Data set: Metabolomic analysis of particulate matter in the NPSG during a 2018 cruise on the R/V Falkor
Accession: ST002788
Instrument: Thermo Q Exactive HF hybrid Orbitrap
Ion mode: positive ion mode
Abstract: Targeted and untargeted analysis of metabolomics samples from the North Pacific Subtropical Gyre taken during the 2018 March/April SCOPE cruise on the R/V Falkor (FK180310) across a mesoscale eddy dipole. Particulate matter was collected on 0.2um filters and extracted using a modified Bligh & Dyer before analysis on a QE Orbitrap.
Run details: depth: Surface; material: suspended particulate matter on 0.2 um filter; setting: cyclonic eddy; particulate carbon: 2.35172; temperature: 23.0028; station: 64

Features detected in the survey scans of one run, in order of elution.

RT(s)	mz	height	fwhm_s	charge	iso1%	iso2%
870	184.105	3.8e4	14	-	-	-
870	84.045	3.5e4	9	-	-	-
873	277.199	4.3e4	21	-	-	-
873	133.097	4.0e4	15	-	-	-
873	279.159	3.9e4	14	-	-	-
874	243.207	4.2e4	22	-	-	-
874	172.116	4.1e4	14	-	-	-
874	130.050	3.5e4	17	-	-	-
876	143.055	4.9e4	328	-	-	-
876	221.117	4.5e4	40	-	-	-
878	138.055	4.8e4	34	-	-	-
878	275.149	4.5e4	8	-	-	-
878	273.170	3.8e4	20	-	-	-
878	183.113	3.7e4	34	-	-	-
878	202.108	3.6e4	18	-	-	-
878	115.557	3.5e4	7	-	-	-
879	138.028	1.0e5	354	-	-	-
879	327.180	3.6e4	9	-	-	-
880	243.159	3.7e4	19	-	-	-
881	95.050	8.2e4	85	-	-	-
881	84.081	3.7e4	15	-	-	-
883	103.956	8.8e4	602	-	-	-
883	140.997	4.4e4	8	-	-	-
884	264.181	3.7e4	20	-	-	-
884	142.123	3.6e4	13	-	-	-
885	87.045	4.5e4	55	-	-	-
885	128.954	3.6e4	7	-	-	-
886	140.067	3.9e4	36	-	-	-
886	184.105	3.8e4	11	-	-	-
886	154.005	3.6e4	6	-	-	-
888	83.050	4.9e4	268	-	-	-
888	286.165	4.5e4	42	-	-	-
889	279.159	3.8e4	18	-	-	-
889	117.103	3.8e4	6	-	-	-
892	143.011	1.2e5	342	-	-	-
892	143.154	3.7e4	30	-	-	-
893	94.546	2.3e5	7	-	-	-
893	126.103	1.8e5	6	-	-	-
893	240.957	1.5e5	6	-	-	-
893	223.945	1.4e5	4	-	-	-
893	282.970	1.3e5	89	-	-	-
893	120.973	1.1e5	5	-	-	-
893	226.976	1.1e5	5	-	-	-
893	103.087	9.8e4	58	-	-	-
893	102.067	9.7e4	7	-	-	-
893	130.098	6.8e4	15	-	-	-
893	152.082	5.6e4	293	-	-	-
893	241.943	5.4e4	36	-	-	-
893	241.004	5.1e4	101	-	-	-
893	192.138	5.1e4	117	-	-	-
893	138.066	4.7e4	12	-	-	-
893	101.108	4.6e4	12	-	-	-
893	116.118	4.4e4	10	-	-	-
893	298.947	4.4e4	43	-	-	-
893	60.056	4.0e4	35	-	-	-
893	232.118	3.9e4	9	-	-	-
893	223.005	3.7e4	17	-	-	-
894	269.035	1.2e5	168	-	-	-
894	294.191	5.3e4	271	-	-	-
894	436.254	5.1e4	214	-	-	-
894	266.160	4.8e4	123	-	-	-
894	332.170	4.4e4	109	-	-	-
894	287.149	4.3e4	54	-	-	-
894	226.144	4.0e4	86	-	-	-
894	207.102	4.0e4	13	-	-	-
894	271.190	3.6e4	19	-	-	-
894	249.185	3.6e4	19	-	-	-
894	232.191	3.6e4	13	-	-	-
895	243.207	3.9e4	9	-	-	-
896	332.207	7.1e4	264	-	-	-
896	328.978	4.4e4	16	-	-	-
896	251.164	4.2e4	76	-	-	-
896	231.116	4.1e4	25	-	-	-
896	357.971	3.5e4	18	-	-	-
897	83.086	3.6e4	14	-	-	-
898	324.202	9.2e4	299	-	-	-
898	337.205	4.6e4	18	-	-	-
898	318.155	4.1e4	16	-	-	-
898	175.112	4.0e4	37	-	-	-
898	295.191	3.8e4	24	-	-	-
898	246.134	5.3e4	219	-	-	-
898	376.197	3.7e4	44	-	-	-
900	231.123	4.5e4	74	-	-	-
900	167.143	4.4e4	111	-	-	-
900	160.097	4.1e4	69	-	-	-
900	98.097	3.6e4	12	-	-	-
901	140.997	4.9e4	7	-	-	-
901	191.107	4.1e4	52	-	-	-
901	140.107	3.9e4	22	-	-	-
901	107.050	3.7e4	37	-	-	-
901	102.067	3.5e4	13	-	-	-
902	338.217	4.3e4	29	-	-	-
902	352.233	4.2e4	34	-	-	-
904	127.112	4.6e4	71	-	-	-
904	292.139	4.6e4	173	-	-	-
904	275.149	4.3e4	32	-	-	-
904	202.108	3.6e4	26	-	-	-
904	273.170	3.6e4	10	-	-	-
905	304.212	4.1e4	11	-	-	-
905	90.055	4.0e4	29	-	-	-
905	220.118	3.7e4	21	-	-	-
905	264.180	3.6e4	6	-	-	-
906	394.244	5.0e4	135	-	-	-
906	280.176	4.8e4	141	-	-	-
906	285.030	4.6e4	44	-	-	-
906	336.326	4.1e4	11	-	-	-
907	168.596	3.9e4	5	-	-	-
907	184.075	3.9e4	31	-	-	-
907	221.117	3.7e4	10	-	-	-
907	298.947	3.6e4	24	-	-	-
908	151.148	6.0e4	150	-	-	-
908	272.186	3.8e4	52	-	-	-
909	350.217	8.6e4	192	-	-	-
909	169.046	4.3e4	53	-	-	-
909	153.102	4.2e4	43	-	-	-
912	94.546	2.2e5	19	-	-	-
912	448.255	3.9e4	8	-	-	-
915	220.118	3.7e4	20	-	-	-
916	181.048	6.5e4	331	-	-	-
916	360.238	4.3e4	68	-	-	-
916	360.201	4.2e4	15	-	-	-
916	143.067	3.8e4	30	-	-	-
917	304.212	3.7e4	10	-	-	-
918	207.073	5.6e4	133	-	-	-
918	132.965	3.8e4	22	-	-	-
919	138.055	4.2e4	34	-	-	-
920	207.102	4.0e4	41	-	-	-
920	241.943	3.7e4	8	-	-	-
921	167.067	1.2e5	325	-	-	-
921	161.063	4.5e4	18	-	-	-
921	113.096	4.5e4	230	-	-	-
921	98.097	4.1e4	25	-	-	-
921	295.190	4.1e4	18	-	-	-
921	256.264	4.0e4	12	-	-	-
921	249.185	3.8e4	13	-	-	-
921	121.966	3.7e4	23	-	-	-
922	269.011	1.7e5	322	-	-	-
922	228.159	4.2e4	69	-	-	-
923	231.116	4.6e4	19	-	-	-
923	294.155	4.5e4	47	-	-	-
925	130.050	3.7e4	9	-	-	-
926	125.045	1.6e5	355	-	-	-
926	124.038	1.3e5	349	-	-	-
926	364.196	6.0e4	190	-	-	-
926	241.155	5.8e4	231	-	-	-
926	140.107	4.0e4	13	-	-	-
927	143.030	4.1e4	31	-	-	-
927	139.087	4.1e4	22	-	-	-
927	153.102	3.6e4	6	-	-	-
928	223.097	4.5e4	30	-	-	-
929	184.105	4.8e4	58	-	-	-
933	94.546	2.0e5	28	-	-	-
933	277.199	4.0e4	33	-	-	-
933	154.005	3.8e4	7	-	-	-
933	119.069	3.7e4	57	-	-	-
934	226.107	4.3e4	18	-	-	-
934	184.075	3.7e4	16	-	-	-
936	390.212	4.7e4	73	-	-	-
936	139.087	4.2e4	11	-	-	-
936	107.050	3.9e4	14	-	-	-
936	336.326	3.7e4	6	-	-	-
937	169.050	9.1e4	215	-	-	-
937	334.222	4.8e4	145	-	-	-
938	173.117	5.0e4	110	-	-	-
938	296.258	3.9e4	7	-	-	-
938	223.945	3.7e4	31	-	-	-
938	232.118	3.6e4	22	-	-	-
938	128.107	3.5e4	22	-	-	-
938	304.212	3.5e4	6	-	-	-
940	360.202	4.3e4	55	-	-	-
940	325.201	4.1e4	30	-	-	-
940	223.987	3.7e4	12	-	-	-
942	94.546	2.0e5	23	-	-	-
943	175.112	4.0e4	34	-	-	-
944	338.217	4.5e4	74	-	-	-
944	117.055	4.4e4	18	-	-	-
946	168.044	1.1e5	358	-	-	-
946	299.149	4.2e4	70	-	-	-
946	143.107	3.8e4	32	-	-	-
946	143.067	3.6e4	72	-	-	-
947	179.074	1.3e5	23	-	-	-
947	277.110	1.1e5	24	-	-	-
947	222.149	4.8e4	222	-	-	-
947	410.239	3.5e4	8	-	-	-
948	72.081	2.3e5	27	-	-	-
949	171.065	1.5e5	74	-	-	-
949	112.062	4.8e4	51	-	-	-
949	207.138	3.6e4	6	-	-	-
950	227.212	4.3e4	31	-	-	-
950	287.149	4.3e4	47	-	-	-
950	143.154	4.0e4	42	-	-	-
950	160.097	3.8e4	24	-	-	-
950	352.233	3.8e4	9	-	-	-
950	346.186	3.7e4	9	-	-	-
951	311.185	4.7e4	202	-	-	-
951	418.243	4.1e4	76	-	-	-
951	286.165	3.8e4	12	-	-	-
951	295.190	3.7e4	9	-	-	-
955	131.118	1.1e5	370	-	-	-
955	325.201	4.8e4	12	-	-	-
